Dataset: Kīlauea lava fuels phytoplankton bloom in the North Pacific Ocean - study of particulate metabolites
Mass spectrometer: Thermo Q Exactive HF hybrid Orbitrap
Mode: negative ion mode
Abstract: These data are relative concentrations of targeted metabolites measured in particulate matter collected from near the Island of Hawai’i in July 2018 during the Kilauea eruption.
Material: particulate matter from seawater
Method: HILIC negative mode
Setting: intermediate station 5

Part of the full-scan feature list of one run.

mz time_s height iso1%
116.9275 6 1.1e8 -
61.9871 6 3.2e7 -
80.9640 6 8.0e6 -
99.9247 6 5.7e6 -
83.0239 7 3.2e7 -
68.0130 7 2.1e7 -
107.0352 7 1.4e7 -
98.0237 7 7.3e6 -
82.0287 7 7.0e6 -
108.0194 7 5.1e6 -
96.0080 7 4.5e6 -
86.0236 7 4.0e6 -
75.0076 7 2.7e6 -
72.9919 7 2.5e6 -
100.0029 7 1.7e6 -
87.0076 7 1.3e6 -
72.0079 7 1.0e6 -
100.0393 7 1.0e6 -
124.0144 7 9.7e5 -
112.0030 7 9.5e5 -
121.0277 7 8.5e5 -
165.0411 7 8.1e5 -
71.0127 7 7.9e5 -
128.0344 7 7.9e5 -
143.0354 7 7.1e5 -
109.9410 7 6.9e5 -
122.0238 7 6.9e5 -
88.0029 7 5.5e5 -
112.9982 7 5.0e5 -
148.0147 7 4.7e5 -
73.0283 7 4.4e5 -
229.0730 7 4.4e5 -
138.0188 7 4.0e5 -
135.9442 8 6.2e6 -
96.9590 8 5.2e6 -
137.9397 8 2.4e6 -
88.0393 8 2.1e6 -
85.9985 8 1.7e6 -
162.8928 8 9.8e5 -
85.0283 8 7.5e5 -
160.8921 8 6.9e5 -
159.8932 8 6.2e5 -
156.8942 8 6.0e5 -
161.8934 8 3.9e5 -
164.8948 8 3.9e5 -
60.0080 9 1.9e6 6
157.0150 10 5.6e5 -
76.9689 11 1.1e6 -
60.9829 11 4.6e5 -
156.0117 14 8.0e6 -
158.0075 14 4.4e5 -
272.8836 15 5.6e5 -
60.9831 16 5.4e5 -
61.1146 16 3.7e5 -
194.9054 17 4.0e6 -
195.9054 17 5.8e5 -
61.9871 23 3.5e6 -
215.0739 31 6.7e5 -
60.9830 31 6.3e5 -
214.0799 31 5.4e5 -
76.9689 40 1.6e6 -
255.2332 40 1.4e6 -
61.9871 46 3.2e6 -
106.0399 48 2.3e6 -
83.0239 48 7.5e5 -
107.0352 48 4.5e5 -
214.0811 48 4.3e5 -
60.9829 51 5.6e5 -
61.0014 53 4.5e5 -
61.9871 60 3.0e6 -
106.0400 60 7.2e5 -
60.9831 63 6.0e5 -
61.1146 66 3.5e5 -
114.9352 68 7.8e5 -
61.9871 70 3.0e6 -
60.9830 73 5.7e5 -
106.0400 76 8.2e5 -
60.8694 78 3.7e5 -
61.9871 82 3.0e6 -
61.9871 88 2.8e6 -
399.0317 88 4.5e5 -
255.0465 90 2.2e6 9
283.2646 90 1.5e6 22
247.1012 90 4.6e5 -
320.9441 92 1.3e6 12
201.0693 92 7.9e5 17
276.9946 92 4.8e5 -
168.9887 93 1.7e6 -
212.9790 93 6.6e5 -
371.0777 94 6.2e5 19
194.0613 94 4.7e5 -
106.0400 95 1.1e6 -
241.1445 95 7.4e5 -
197.1543 95 7.0e5 -
227.2014 95 5.4e5 -
278.1435 95 5.0e5 -
293.1762 96 1.0e6 20
61.9871 97 2.9e6 -
199.1699 97 5.9e5 -
187.0535 98 3.7e6 15
